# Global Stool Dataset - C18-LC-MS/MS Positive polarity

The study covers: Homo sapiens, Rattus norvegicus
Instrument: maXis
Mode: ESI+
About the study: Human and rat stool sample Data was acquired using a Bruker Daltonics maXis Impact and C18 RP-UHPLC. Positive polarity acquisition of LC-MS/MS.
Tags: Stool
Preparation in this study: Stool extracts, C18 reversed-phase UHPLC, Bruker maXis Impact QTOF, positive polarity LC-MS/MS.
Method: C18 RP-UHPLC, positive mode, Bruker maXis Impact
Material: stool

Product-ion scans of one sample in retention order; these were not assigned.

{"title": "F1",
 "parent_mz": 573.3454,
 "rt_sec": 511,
 "Mz": [202.084, 315.168, 327.169, 573.350, 148.075, 203.087, 316.173, 281.167, 328.174, 146.060, 282.168, 136.116, 283.185, 147.084, 339.265, 327.220, 269.170, 571.370, 449.260, 257.101, 176.145, 284.202, 323.175, 345.176, 415.184, 161.134, 405.159, 215.185, 373.232, 464.309, 108.081, 163.146, 163.125, 324.182, 145.059, 265.167],
 "rel_int": [100, 89, 40, 33, 26, 17, 16, 13, 13, 11, 8, 7, 7, 7, 7, 6, 5, 5, 5, 5, 5, 5, 4, 4, 4, 4, 4, 4, 4, 4, 4, 4, 4, 4, 4, 4]}

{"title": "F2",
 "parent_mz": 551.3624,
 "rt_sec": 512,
 "Mz": [180.103, 136.112, 259.182, 181.106, 137.117, 305.186, 426.274, 301.190, 126.092, 260.182, 124.077, 549.372, 261.200, 299.172, 427.298, 427.282, 138.091, 275.198, 373.227],
 "rel_int": [100, 34, 18, 13, 5, 4, 4, 4, 4, 3, 3, 3, 2, 2, 2, 2, 2, 2, 2]}

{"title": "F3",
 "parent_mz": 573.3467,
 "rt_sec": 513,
 "Mz": [315.168, 202.084, 327.173, 573.347, 203.090, 148.074, 316.172, 166.083, 155.073, 315.238, 192.103, 161.097, 448.282, 281.168, 289.156, 125.061, 358.284, 135.116, 403.201, 449.257, 282.166, 415.179, 146.059, 200.058, 391.235, 111.050, 328.174, 456.147, 517.288, 544.746, 571.355, 341.217, 355.273, 95.085, 545.224, 545.261],
 "rel_int": [100, 82, 50, 28, 18, 17, 17, 16, 14, 13, 13, 13, 12, 12, 12, 12, 10, 10, 10, 10, 10, 10, 10, 9, 9, 9, 9, 9, 9, 9, 9, 9, 9, 9, 9, 9]}

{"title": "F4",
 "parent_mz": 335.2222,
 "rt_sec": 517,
 "Mz": [151.076, 191.107, 123.082, 152.080, 145.104, 149.057, 95.088, 173.104, 192.108, 259.169, 108.055, 205.133, 121.100, 107.087, 150.066, 155.094, 215.103, 157.098, 190.795, 133.103, 314.192, 242.127, 186.058, 131.084, 135.116, 173.135, 335.222, 317.226, 139.065, 175.111, 159.116, 178.090, 190.158, 247.932, 163.079, 137.133],
 "rel_int": [100, 24, 15, 9, 8, 7, 6, 6, 6, 6, 6, 6, 6, 5, 5, 5, 5, 5, 4, 4, 4, 4, 4, 4, 4, 4, 4, 4, 4, 4, 4, 4, 4, 4, 4, 3]}

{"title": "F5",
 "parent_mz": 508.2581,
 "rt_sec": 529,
 "Mz": [476.255, 476.762, 477.262, 433.728, 462.255, 462.762, 364.195, 455.239, 477.765, 448.226, 405.720, 478.751, 419.717, 434.238, 161.128, 499.255, 356.183, 301.134, 505.320, 508.255, 187.148, 448.729, 165.091, 151.142, 423.203, 411.207, 427.719, 353.193, 339.260, 413.699, 477.307, 367.193, 435.231, 388.722, 393.720, 347.209],
 "rel_int": [100, 47, 17, 16, 15, 11, 10, 10, 8, 8, 8, 7, 7, 6, 6, 6, 6, 6, 5, 5, 5, 5, 5, 5, 5, 5, 5, 5, 5, 4, 4, 4, 4, 4, 4, 4]}

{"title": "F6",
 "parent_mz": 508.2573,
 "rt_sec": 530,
 "Mz": [476.259, 476.759, 448.227, 477.262, 434.225, 508.255, 448.727, 462.260, 337.182, 478.256, 266.128, 392.200, 330.166, 406.728, 340.688, 364.199, 477.762, 420.749, 455.237, 388.727, 315.159, 121.101, 421.250, 120.084, 453.750, 389.236, 412.718, 427.228, 293.158, 433.726, 289.139, 151.074, 314.660, 175.110, 499.757, 426.717],
 "rel_int": [100, 62, 23, 23, 16, 15, 13, 12, 10, 10, 9, 9, 9, 9, 8, 8, 8, 8, 8, 7, 7, 7, 7, 7, 7, 7, 7, 7, 6, 6, 6, 6, 6, 6, 6, 6]}

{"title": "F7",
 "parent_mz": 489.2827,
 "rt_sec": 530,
 "Mz": [120.081, 183.148, 261.129, 211.142, 358.215, 261.162, 471.302, 180.102, 360.204, 213.162, 429.291, 109.098, 175.149, 408.200, 184.151, 222.163, 169.139, 211.175, 396.159, 233.138, 245.132, 192.178, 121.085, 153.069, 219.151, 285.199, 161.132, 359.212, 443.303, 301.223, 370.259, 191.181, 169.101, 457.295, 372.187, 185.164],
 "rel_int": [100, 88, 54, 53, 47, 40, 37, 23, 22, 20, 17, 16, 16, 16, 16, 15, 15, 15, 15, 15, 15, 14, 14, 14, 13, 13, 13, 13, 13, 12, 12, 12, 12, 12, 11, 11]}

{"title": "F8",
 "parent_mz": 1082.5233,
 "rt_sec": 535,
 "Mz": [392.194, 155.067, 1082.512, 578.278, 560.294, 550.278, 213.112, 838.396, 839.398, 952.483, 250.145, 374.212, 125.060, 692.363, 447.210, 159.090, 951.481, 1054.543, 160.094, 562.297, 594.280, 261.124, 822.413, 692.319, 449.217, 334.160, 217.137, 662.350, 637.356, 245.130, 681.318, 393.197, 335.170, 448.205, 578.373, 579.293],
 "rel_int": [100, 91, 82, 66, 65, 53, 47, 45, 44, 44, 44, 44, 43, 42, 40, 38, 36, 36, 36, 33, 31, 30, 30, 30, 29, 28, 27, 26, 26, 26, 26, 25, 25, 24, 24, 24]}

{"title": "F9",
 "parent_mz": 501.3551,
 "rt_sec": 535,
 "Mz": [501.357, 499.378, 499.337, 145.106, 95.083, 483.326, 337.270, 427.241, 484.354, 423.327, 213.017, 275.185, 119.084, 442.248, 433.133, 147.080, 203.066, 378.151, 197.124, 131.085, 184.089, 338.278, 360.399, 299.141, 151.112, 95.066, 106.069, 175.144, 411.263, 109.106, 159.081, 324.170, 395.209, 117.074, 191.097, 243.212],
 "rel_int": [100, 25, 19, 13, 13, 11, 10, 10, 9, 9, 9, 9, 8, 8, 8, 8, 8, 7, 7, 7, 7, 7, 7, 7, 7, 7, 7, 7, 7, 7, 7, 7, 7, 6, 6, 6]}

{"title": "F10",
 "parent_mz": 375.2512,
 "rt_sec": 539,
 "Mz": [375.252, 315.230, 175.152, 149.099, 197.092, 135.117, 169.107, 187.068, 215.176, 205.166, 217.105, 189.129, 357.234, 95.088, 128.097, 151.075, 204.192, 310.243, 315.680, 153.091, 197.134, 201.161, 231.112, 355.262, 201.032, 210.126, 259.157, 133.102, 133.125, 167.097, 192.164, 268.211, 166.086, 373.232, 271.217, 283.100],
 "rel_int": [100, 14, 13, 10, 10, 10, 8, 8, 7, 7, 7, 7, 7, 7, 7, 7, 7, 7, 7, 7, 7, 7, 7, 7, 6, 6, 6, 6, 6, 6, 6, 6, 6, 6, 6, 6]}

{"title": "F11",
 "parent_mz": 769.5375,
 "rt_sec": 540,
 "Mz": [590.422, 375.251, 715.522, 135.117, 591.433, 609.444, 608.445, 626.449, 165.093, 591.150, 328.156, 205.122, 467.263, 241.136, 167.094, 607.411, 375.293, 376.257, 349.327, 475.229, 235.063, 338.322, 419.271, 231.165, 592.438, 554.257, 141.052, 712.496, 341.106, 348.223, 457.557, 716.529, 759.415, 96.088, 244.123, 329.276],
 "rel_int": [100, 72, 36, 31, 27, 26, 21, 20, 19, 18, 18, 17, 17, 16, 16, 16, 15, 15, 15, 15, 14, 14, 14, 14, 14, 14, 14, 14, 13, 13, 13, 13, 13, 13, 13, 13]}

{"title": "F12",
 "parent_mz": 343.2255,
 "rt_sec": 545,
 "Mz": [343.225, 109.103, 149.128, 95.087, 121.101, 147.114, 91.055, 293.965, 107.080, 341.218, 151.037, 150.969, 171.106, 176.164, 117.070, 341.184, 155.112, 170.828, 92.057, 317.232, 111.119, 231.079, 254.272, 269.182, 135.121, 231.052, 283.160, 326.170, 168.106, 334.737, 110.107, 175.147, 93.075, 162.099, 295.154, 150.142],
 "rel_int": [100, 19, 12, 11, 11, 10, 9, 9, 8, 8, 7, 7, 7, 7, 7, 6, 6, 6, 6, 6, 6, 6, 6, 6, 6, 6, 6, 6, 6, 6, 6, 6, 5, 5, 5, 5]}

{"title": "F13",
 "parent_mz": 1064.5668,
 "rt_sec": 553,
 "Mz": [1064.564, 392.200, 951.477, 952.488, 245.129, 673.369, 691.357, 393.198, 374.214, 838.402, 550.282, 155.067, 707.351, 447.209, 578.279, 1037.555, 1036.583, 560.291, 300.162, 459.296, 692.387, 409.234, 804.427, 561.283, 562.311, 923.473, 839.401, 652.304, 822.424, 261.123, 448.227, 645.400, 820.450, 552.286, 594.288, 159.091],
 "rel_int": [100, 75, 74, 53, 52, 47, 47, 43, 40, 39, 39, 36, 33, 31, 31, 30, 30, 27, 25, 25, 25, 24, 23, 23, 23, 23, 22, 22, 22, 20, 20, 19, 19, 18, 18, 18]}

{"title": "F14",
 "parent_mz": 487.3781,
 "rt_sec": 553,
 "Mz": [487.378, 335.191, 289.159, 485.322, 151.108, 187.146, 93.071, 296.116, 133.003, 169.112, 254.160, 163.150, 173.134, 303.765, 353.199, 163.084, 180.092, 129.060, 160.128, 168.092, 205.162, 408.675, 337.291, 109.101, 259.246, 264.997, 442.277, 228.232, 128.061, 309.281, 389.339, 389.924, 197.142, 239.069, 241.192, 261.145],
 "rel_int": [100, 12, 12, 11, 10, 10, 10, 10, 9, 9, 9, 9, 9, 9, 9, 9, 9, 8, 8, 8, 8, 8, 8, 8, 8, 8, 8, 8, 8, 8, 8, 8, 8, 8, 8, 8]}

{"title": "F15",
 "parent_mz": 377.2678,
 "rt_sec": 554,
 "Mz": [377.267, 149.099, 353.208, 145.069, 146.109, 213.090, 241.098, 257.183, 278.253, 127.863, 165.100, 223.103, 253.128, 261.184, 271.210, 322.151, 375.260, 62.966, 131.090, 155.068, 172.006, 279.081, 216.185, 155.137, 205.165, 313.360, 314.145, 151.034, 117.068, 161.141, 185.104, 323.218, 217.118, 223.152, 333.244, 119.084],
 "rel_int": [100, 25, 18, 18, 15, 15, 15, 15, 14, 14, 14, 14, 14, 14, 13, 13, 13, 13, 12, 12, 12, 12, 12, 12, 12, 12, 12, 12, 11, 11, 11, 11, 11, 11, 11, 11]}

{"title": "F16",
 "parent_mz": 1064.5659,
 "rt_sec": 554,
 "Mz": [1064.568, 951.487, 838.372, 392.200, 374.208, 261.128, 155.069, 952.496, 245.130, 691.361, 560.300, 673.391, 594.274, 692.369, 205.103, 663.361, 839.391, 562.298, 487.292, 447.198, 1000.563, 249.141, 156.076, 923.514, 120.082, 953.482, 838.389, 375.200, 375.226, 477.265, 859.465, 820.443, 618.352, 578.274, 1012.525, 511.255],
 "rel_int": [100, 60, 57, 53, 52, 48, 45, 34, 32, 31, 31, 29, 26, 25, 24, 24, 23, 23, 23, 22, 21, 20, 20, 19, 19, 19, 19, 18, 18, 18, 18, 18, 18, 18, 17, 17]}

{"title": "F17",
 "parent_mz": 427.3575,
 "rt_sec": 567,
 "Mz": [159.115, 175.150, 201.164, 145.101, 149.094, 161.133, 105.069, 135.116, 173.133, 121.100, 107.084, 177.161, 133.100, 109.101, 147.117, 119.087, 189.161, 193.157, 205.157, 215.178, 165.089, 345.182, 202.170, 219.169, 111.079, 97.064, 131.085, 175.180, 253.189, 149.132, 150.097, 189.128, 165.130, 122.105, 123.115, 120.082],
 "rel_int": [100, 93, 78, 70, 64, 63, 63, 58, 57, 54, 51, 51, 50, 48, 46, 43, 42, 42, 40, 38, 36, 35, 35, 34, 34, 33, 32, 32, 31, 30, 28, 28, 26, 26, 25, 25]}

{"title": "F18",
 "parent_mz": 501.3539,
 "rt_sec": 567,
 "Mz": [501.353, 499.367, 159.120, 133.102, 457.335, 275.182, 498.374, 263.153, 483.324, 175.150, 375.994, 254.778, 396.660, 114.088, 149.135, 344.273, 320.280, 395.706, 499.471, 244.179, 127.033, 216.138, 373.139, 417.282, 263.107, 264.050, 335.256, 417.184, 204.115, 219.100, 233.177, 161.135, 181.155, 195.982, 290.193, 317.210],
 "rel_int": [100, 11, 11, 11, 9, 9, 8, 8, 8, 8, 7, 6, 6, 6, 6, 6, 6, 6, 6, 6, 6, 6, 6, 6, 6, 6, 6, 6, 5, 5, 5, 5, 5, 5, 5, 5]}

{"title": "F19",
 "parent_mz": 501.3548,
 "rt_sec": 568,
 "Mz": [501.354, 499.364, 167.109, 485.338, 177.087, 498.276, 189.172, 275.192, 141.088, 345.200, 318.986, 263.155, 291.129, 351.193, 235.920, 137.056, 232.107, 336.130, 141.069, 313.225, 109.064, 248.914, 433.350, 187.146, 304.062, 136.080, 189.128, 389.221, 179.078, 293.801, 357.296, 461.146, 366.180, 266.098, 282.043, 269.086],
 "rel_int": [100, 23, 8, 6, 6, 6, 5, 5, 5, 5, 4, 4, 4, 4, 4, 4, 4, 4, 4, 4, 4, 4, 4, 4, 4, 4, 4, 4, 4, 4, 4, 4, 4, 4, 4, 4]}

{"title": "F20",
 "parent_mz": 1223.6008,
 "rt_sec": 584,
 "Mz": [649.290, 1223.611, 650.290, 631.280, 301.154, 632.290, 651.286, 651.314, 647.271, 155.070, 615.331, 141.055, 213.113, 357.116, 1221.609, 616.317, 506.195, 613.281, 173.079, 651.306, 127.073, 925.434, 453.192, 126.056, 421.246, 249.136, 613.335, 281.120, 494.875, 216.103, 629.267, 396.743, 367.157, 566.634, 503.049, 653.342],
 "rel_int": [100, 39, 36, 27, 21, 20, 18, 16, 16, 15, 15, 13, 13, 10, 10, 10, 9, 9, 9, 9, 9, 9, 9, 9, 9, 8, 8, 8, 8, 8, 8, 8, 8, 8, 7, 7]}

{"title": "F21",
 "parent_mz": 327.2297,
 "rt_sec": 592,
 "Mz": [327.230, 229.128, 193.052, 139.023, 122.035, 238.974, 121.084, 95.087, 170.109, 185.153, 105.073, 217.194, 219.126, 307.162, 159.115, 126.056, 129.080, 152.045, 220.904, 229.076, 325.209, 187.068, 191.126, 268.871, 189.133, 214.173, 232.025, 154.079, 262.224, 133.103, 325.274, 141.033, 203.057, 173.128, 203.108, 205.193],
 "rel_int": [100, 19, 17, 15, 13, 13, 13, 12, 12, 12, 12, 12, 12, 12, 12, 12, 12, 12, 12, 12, 12, 12, 12, 11, 11, 11, 11, 10, 10, 10, 10, 10, 10, 10, 10, 10]}

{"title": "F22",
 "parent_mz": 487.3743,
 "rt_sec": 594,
 "Mz": [487.377, 485.346, 109.106, 369.200, 132.096, 485.294, 180.105, 133.105, 249.146, 323.336, 484.372, 485.334, 375.283, 156.974, 169.101, 242.063, 367.231, 429.287, 163.163, 433.016, 353.332, 337.214, 315.238, 134.833, 157.052, 161.124, 340.313, 159.075, 223.155, 468.355, 167.090, 155.967, 315.287, 322.232, 485.413, 130.003],
 "rel_int": [100, 28, 22, 19, 18, 18, 17, 17, 17, 14, 14, 14, 13, 13, 13, 13, 13, 13, 13, 13, 12, 12, 12, 12, 12, 12, 12, 12, 12, 12, 11, 11, 11, 11, 11, 11]}

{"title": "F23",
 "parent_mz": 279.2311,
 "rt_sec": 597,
 "Mz": [149.023, 150.024, 275.153, 91.053, 239.129, 95.087, 121.030, 257.142, 119.092, 176.155, 276.154, 149.132, 105.068, 107.082, 109.104, 240.129, 123.115, 277.166, 165.129, 106.079, 147.118, 104.064, 128.058, 136.991, 102.086, 145.101, 61.940, 261.221, 135.115, 111.043, 111.077, 131.086, 152.150, 217.115, 227.074, 69.067],
 "rel_int": [100, 14, 11, 8, 8, 8, 8, 7, 6, 6, 6, 6, 5, 5, 4, 3, 3, 3, 3, 3, 3, 3, 3, 3, 3, 3, 3, 3, 3, 3, 3, 3, 3, 3, 3, 3]}

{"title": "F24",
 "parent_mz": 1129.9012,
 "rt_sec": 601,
 "Mz": [359.295, 360.298, 341.283, 323.273, 195.137, 263.201, 342.287, 149.131, 163.148, 249.184, 177.163, 169.122, 361.300, 209.153, 245.225, 223.168, 277.216, 135.116, 237.184, 191.179, 205.194],
 "rel_int": [100, 23, 15, 5, 4, 4, 4, 4, 4, 4, 3, 3, 3, 3, 3, 3, 3, 2, 2, 2, 2]}

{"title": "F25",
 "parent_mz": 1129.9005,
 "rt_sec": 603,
 "Mz": [359.295, 360.297, 341.283, 323.273, 149.132, 195.137, 361.302, 169.122, 342.286, 263.202, 177.164, 209.151, 245.225, 249.183, 191.179, 277.216, 163.146, 237.184, 205.194, 223.167, 135.116],
 "rel_int": [100, 33, 19, 7, 7, 5, 5, 4, 4, 4, 3, 3, 3, 3, 3, 3, 3, 3, 2, 2, 2]}

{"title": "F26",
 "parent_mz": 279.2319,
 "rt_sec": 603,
 "Mz": [149.023, 121.029, 150.026, 107.083, 187.143],
 "rel_int": [100, 13, 12, 2, 2]}

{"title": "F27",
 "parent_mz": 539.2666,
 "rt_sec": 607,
 "Mz": [539.267, 480.252, 238.943, 411.351, 510.239, 466.242, 225.124, 481.255, 175.151, 436.256, 520.341, 249.184, 261.182, 235.102, 504.353, 301.142, 241.129, 407.206, 272.997, 149.042, 380.776, 421.252, 448.232, 479.242, 181.101, 417.212, 473.232, 168.990, 415.260, 452.294, 465.223, 490.304, 139.104, 203.151, 319.220, 357.194],
 "rel_int": [100, 14, 6, 4, 4, 4, 4, 4, 3, 3, 3, 3, 3, 3, 3, 3, 3, 3, 3, 2, 2, 2, 2, 2, 2, 2, 2, 2, 2, 2, 2, 2, 2, 2, 2, 2]}

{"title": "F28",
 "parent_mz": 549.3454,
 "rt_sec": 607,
 "Mz": [257.164, 258.167, 180.100, 229.167, 305.185, 422.246, 181.103, 257.215, 124.086],
 "rel_int": [100, 22, 16, 5, 5, 3, 3, 2, 2]}

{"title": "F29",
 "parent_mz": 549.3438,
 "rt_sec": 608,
 "Mz": [257.164, 258.166, 180.102, 229.167, 259.171, 423.247, 422.250, 181.105, 255.150],
 "rel_int": [100, 18, 18, 5, 3, 3, 3, 2, 2]}

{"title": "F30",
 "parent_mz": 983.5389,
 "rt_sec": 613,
 "Mz": [983.541, 500.257, 955.555, 956.547, 155.068, 539.818, 540.293, 963.548, 503.266, 637.355, 981.897, 500.756, 284.059],
 "rel_int": [100, 2, 1, 1, 1, 1, 1, 1, 1, 1, 1, 1, 1]}

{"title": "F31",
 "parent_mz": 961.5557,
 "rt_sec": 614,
 "Mz": [358.212, 961.555, 814.490, 715.422, 471.298, 602.339, 211.143, 344.200, 505.284, 245.130, 604.349, 716.425, 815.489, 848.471, 392.199, 717.432, 603.339, 862.489, 849.477, 183.148, 359.213, 261.159, 477.284, 749.401, 457.279, 618.366, 574.341, 472.297, 443.302, 491.267, 701.404, 863.495, 687.428, 489.257, 750.405, 933.556],
 "rel_int": [100, 58, 52, 49, 47, 45, 36, 31, 30, 29, 24, 24, 22, 21, 20, 20, 19, 19, 17, 16, 16, 16, 15, 15, 15, 14, 14, 13, 13, 12, 12, 12, 11, 10, 10, 10]}

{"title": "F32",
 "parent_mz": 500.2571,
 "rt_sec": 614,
 "Mz": [500.254, 356.181, 412.726, 486.260, 486.756, 433.726, 430.217, 478.240, 364.192, 390.197, 487.255, 320.655, 299.671, 491.259, 420.747, 413.225, 431.248, 356.681, 443.216, 434.695, 350.677, 414.723, 330.161, 319.155, 145.100, 329.154, 330.663, 433.259, 335.156, 381.201, 449.267, 197.189, 189.159, 363.184, 421.238, 441.212],
 "rel_int": [100, 17, 11, 11, 10, 10, 9, 8, 8, 7, 7, 7, 6, 6, 6, 6, 6, 6, 6, 6, 6, 6, 5, 5, 5, 5, 5, 5, 5, 5, 5, 5, 5, 5, 5, 4]}

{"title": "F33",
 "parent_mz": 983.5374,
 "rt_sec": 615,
 "Mz": [983.538, 397.265, 500.759, 500.253, 539.811, 981.518, 470.248, 540.305, 501.251, 605.348, 191.084, 981.186, 849.484, 955.531, 980.657, 549.279, 844.475, 962.580, 353.215, 956.538, 501.279, 521.819, 967.212, 717.431, 603.344, 603.715],
 "rel_int": [100, 2, 2, 2, 2, 1, 1, 1, 1, 1, 1, 1, 1, 1, 1, 1, 1, 1, 1, 1, 1, 1, 1, 1, 1, 1]}

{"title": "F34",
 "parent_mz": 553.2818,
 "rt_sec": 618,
 "Mz": [553.282, 525.286, 551.362, 409.225, 453.261, 509.260, 135.116, 465.232, 421.198, 168.097, 333.188, 417.195, 515.296, 161.128, 271.137, 277.167, 152.847, 517.271, 197.135, 257.165, 131.083, 251.110, 277.097, 375.245, 329.248, 182.052, 221.196, 254.093, 151.114, 244.014, 454.241, 472.743, 454.278, 223.159, 247.214, 270.192],
 "rel_int": [100, 13, 12, 8, 7, 7, 6, 6, 6, 6, 6, 6, 6, 5, 5, 5, 5, 5, 5, 5, 5, 5, 5, 4, 4, 4, 4, 4, 4, 4, 4, 4, 4, 4, 4, 4]}

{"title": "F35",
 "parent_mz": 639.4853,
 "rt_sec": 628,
 "Mz": [357.231, 339.219, 375.240, 340.225, 321.207, 639.487, 301.142, 376.244, 358.231, 323.251, 327.231, 328.233, 337.268, 637.393, 338.266, 343.224, 336.259, 322.208, 324.250, 333.238, 245.231, 359.257, 345.244, 307.217, 263.231, 335.299, 335.252, 340.277, 489.682, 173.087, 637.319, 130.068, 636.367, 602.046, 224.198, 236.741],
 "rel_int": [100, 88, 37, 31, 27, 18, 17, 14, 13, 12, 11, 11, 11, 11, 10, 10, 9, 8, 8, 7, 7, 7, 7, 6, 6, 5, 5, 5, 5, 5, 5, 5, 5, 5, 5, 5]}

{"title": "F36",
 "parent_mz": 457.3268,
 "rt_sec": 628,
 "Mz": [165.090, 137.095, 166.093, 149.099, 339.220, 234.115, 340.227, 163.152, 321.216, 109.104, 455.337, 455.380, 357.237, 107.085, 339.187, 205.130, 150.100, 411.200, 400.325, 104.876, 156.097, 245.255, 226.092, 177.158, 189.162, 201.161, 455.274, 190.988, 255.133, 157.105, 209.164, 257.226, 165.128, 321.267, 137.125, 258.235],
 "rel_int": [100, 18, 16, 16, 15, 9, 9, 8, 8, 8, 8, 7, 7, 7, 6, 6, 6, 6, 6, 6, 6, 6, 6, 6, 6, 6, 5, 5, 5, 5, 5, 5, 5, 5, 5, 5]}

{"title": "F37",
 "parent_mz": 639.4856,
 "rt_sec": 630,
 "Mz": [339.219, 357.229, 327.228, 340.228, 375.240, 337.270, 328.231, 639.494, 301.139, 321.210, 336.261, 360.248, 359.254, 363.284, 235.134, 213.125, 358.224, 374.214, 281.182, 341.214, 245.225, 488.777, 561.400, 335.252, 306.169, 637.403, 323.253, 373.215, 376.246, 329.231, 339.277, 348.275, 203.178, 447.714, 256.052, 107.045],
 "rel_int": [100, 83, 41, 39, 33, 33, 31, 24, 24, 23, 23, 22, 20, 20, 18, 17, 16, 16, 16, 15, 15, 15, 15, 14, 14, 14, 14, 14, 14, 13, 13, 13, 13, 13, 13, 12]}

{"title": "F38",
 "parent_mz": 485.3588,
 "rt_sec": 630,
 "Mz": [485.359, 321.274, 322.279, 339.218, 327.222, 133.098, 357.228, 483.322, 319.260, 203.104, 203.141, 173.132, 276.139, 483.307, 108.099, 233.176, 336.097, 150.141, 96.090, 188.070, 207.182, 351.184, 201.164, 207.216, 206.053, 208.096, 209.138, 299.170, 411.301, 192.174, 424.196, 458.371, 215.181, 274.190, 135.075, 146.058],
 "rel_int": [100, 33, 16, 16, 10, 9, 8, 8, 8, 7, 7, 7, 7, 7, 6, 6, 6, 6, 6, 6, 6, 6, 6, 6, 6, 6, 6, 6, 6, 6, 6, 6, 6, 5, 5, 5]}

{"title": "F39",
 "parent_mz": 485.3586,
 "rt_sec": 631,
 "Mz": [485.357, 321.272, 151.111, 133.098, 177.164, 249.183, 315.233, 223.164, 110.108, 357.225, 339.214, 194.130, 322.274, 237.120, 203.246, 149.146, 385.358, 111.118, 123.115, 149.094, 249.089, 266.094, 124.013, 95.089, 332.042, 123.080, 202.175, 227.940, 256.009, 337.213, 411.268, 483.307, 147.112, 206.110, 214.129, 305.227],
 "rel_int": [100, 15, 10, 10, 10, 9, 9, 9, 8, 8, 8, 8, 7, 7, 7, 7, 6, 6, 6, 6, 6, 6, 6, 6, 6, 6, 6, 6, 6, 6, 6, 6, 6, 6, 6, 6]}

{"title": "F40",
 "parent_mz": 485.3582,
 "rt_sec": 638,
 "Mz": [485.360, 321.275, 395.253, 483.307, 159.091, 188.067, 396.259, 322.274, 171.120, 397.265, 146.066, 205.096, 189.088, 287.176, 483.372, 259.213, 301.200, 358.140, 159.116, 95.084, 154.162, 271.762, 123.040, 327.229, 145.096, 208.098, 312.876, 166.087, 413.852, 271.848, 161.137, 189.133, 366.795, 109.091, 184.174, 221.122],
 "rel_int": [100, 30, 20, 19, 10, 9, 9, 7, 7, 6, 6, 5, 5, 5, 5, 4, 4, 4, 4, 4, 4, 4, 4, 4, 4, 4, 4, 4, 4, 4, 4, 4, 4, 4, 4, 4]}
